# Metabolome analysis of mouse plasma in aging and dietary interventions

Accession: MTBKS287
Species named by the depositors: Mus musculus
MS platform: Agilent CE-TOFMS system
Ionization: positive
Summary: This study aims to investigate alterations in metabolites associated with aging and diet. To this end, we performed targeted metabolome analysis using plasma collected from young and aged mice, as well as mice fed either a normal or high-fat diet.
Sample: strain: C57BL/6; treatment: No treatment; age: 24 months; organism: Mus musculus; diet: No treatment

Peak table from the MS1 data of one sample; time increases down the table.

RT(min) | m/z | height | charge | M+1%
44.75 | 162.995 | 3.7e3 | - | -
44.76 | 67.360 | 2.5e3 | - | -
44.77 | 165.059 | 3.4e3 | - | -
44.77 | 67.025 | 3.3e3 | - | -
44.78 | 65.818 | 1.2e4 | - | -
44.81 | 65.761 | 1.3e4 | - | -
44.81 | 66.160 | 1.3e4 | - | -
44.81 | 66.691 | 4.2e3 | - | -
44.83 | 66.262 | 7.6e3 | - | -
44.85 | 182.038 | 2.5e3 | - | -
44.86 | 64.980 | 2.8e3 | - | -
44.89 | 66.643 | 4.5e3 | - | -
44.90 | 66.352 | 6.2e3 | - | -
44.91 | 66.441 | 5.6e3 | - | -
44.91 | 68.072 | 2.6e3 | - | -
44.92 | 425.212 | 6.5e3 | - | -
44.92 | 297.239 | 2.7e3 | - | -
44.95 | 167.023 | 2.1e4 | - | -
44.95 | 162.991 | 4.2e3 | - | -
44.96 | 66.024 | 8.8e3 | - | -
44.96 | 457.346 | 3.4e3 | - | -
44.99 | 67.181 | 3.1e3 | - | -
45.01 | 66.653 | 4.3e3 | - | -
45.01 | 67.266 | 2.8e3 | - | -
45.02 | 68.017 | 4.1e3 | - | -
45.02 | 83.149 | 3.1e3 | - | -
45.03 | 116.996 | 6.4e3 | - | -
45.03 | 66.437 | 5.6e3 | - | -
45.03 | 66.691 | 4.1e3 | - | -
45.05 | 84.962 | 3.0e3 | - | -
45.06 | 66.230 | 8.3e3 | - | -
45.07 | 297.239 | 2.7e3 | - | -
45.08 | 66.253 | 7.4e3 | - | -
45.09 | 68.997 | 5.8e3 | - | -
45.09 | 66.700 | 4.3e3 | - | -
45.13 | 182.033 | 3.0e3 | - | -
45.15 | 66.333 | 6.8e3 | - | -
45.15 | 66.465 | 5.4e3 | - | -
45.15 | 68.019 | 4.2e3 | - | -
45.15 | 67.167 | 3.3e3 | - | -
45.17 | 65.986 | 8.8e3 | - | -
45.17 | 67.313 | 2.7e3 | - | -
45.19 | 66.629 | 4.5e3 | - | -
45.20 | 66.728 | 3.9e3 | - | -
45.20 | 51.105 | 2.6e3 | - | -
45.21 | 135.002 | 5.8e3 | - | -
45.21 | 151.095 | 3.8e3 | - | -
45.23 | 162.995 | 4.1e3 | - | -
45.23 | 97.211 | 3.4e3 | - | -
45.25 | 83.149 | 2.9e3 | - | -
45.26 | 66.869 | 3.5e3 | - | -
45.29 | 65.733 | 1.5e4 | - | -
45.29 | 64.018 | 4.4e3 | - | -
45.31 | 69.000 | 5.2e3 | - | -
45.31 | 66.611 | 4.4e3 | - | -
45.35 | 66.160 | 1.3e4 | - | -
45.36 | 425.219 | 6.7e3 | - | -
45.37 | 65.958 | 9.1e3 | - | -
45.37 | 311.261 | 3.9e3 | - | -
45.38 | 134.997 | 5.9e3 | - | -
45.38 | 162.991 | 5.0e3 | - | -
45.38 | 66.874 | 3.4e3 | - | -
45.39 | 107.072 | 3.6e3 | - | -
45.45 | 65.762 | 1.4e4 | - | -
45.45 | 67.408 | 2.6e3 | - | -
45.47 | 67.266 | 2.8e3 | - | -
45.48 | 68.014 | 3.6e3 | - | -
45.48 | 297.239 | 2.8e3 | 1 | 24
45.51 | 68.997 | 5.4e3 | - | -
45.51 | 66.493 | 5.1e3 | - | -
45.51 | 66.879 | 3.4e3 | - | -
45.52 | 66.983 | 3.2e3 | - | -
45.52 | 64.984 | 2.5e3 | - | -
45.55 | 87.081 | 2.8e3 | - | -
45.56 | 135.026 | 2.9e3 | - | -
45.58 | 67.021 | 3.2e3 | - | -
45.59 | 68.019 | 3.8e3 | - | -
45.62 | 65.972 | 8.8e3 | - | -
45.67 | 97.171 | 7.2e3 | - | -
45.67 | 97.211 | 4.7e3 | - | -
45.67 | 83.149 | 3.1e3 | - | -
45.67 | 457.353 | 3.1e3 | - | -
45.68 | 66.230 | 7.8e3 | - | -
45.68 | 67.333 | 2.6e3 | - | -
45.69 | 66.681 | 4.2e3 | - | -
45.70 | 66.983 | 3.2e3 | - | -
45.71 | 134.997 | 5.5e3 | - | -
45.71 | 162.991 | 4.4e3 | - | -
45.71 | 66.889 | 3.4e3 | - | -
45.71 | 67.007 | 3.1e3 | - | -
45.72 | 65.752 | 1.3e4 | - | -
45.72 | 66.841 | 3.6e3 | - | -
45.72 | 67.171 | 3.4e3 | - | -
45.76 | 425.213 | 6.6e3 | - | -
45.76 | 66.959 | 3.1e3 | - | -
45.76 | 182.038 | 2.6e3 | - | -
45.76 | 97.216 | 2.5e3 | - | -
45.77 | 311.254 | 4.7e3 | - | -
45.77 | 68.020 | 3.8e3 | - | -
45.77 | 107.072 | 3.8e3 | - | -
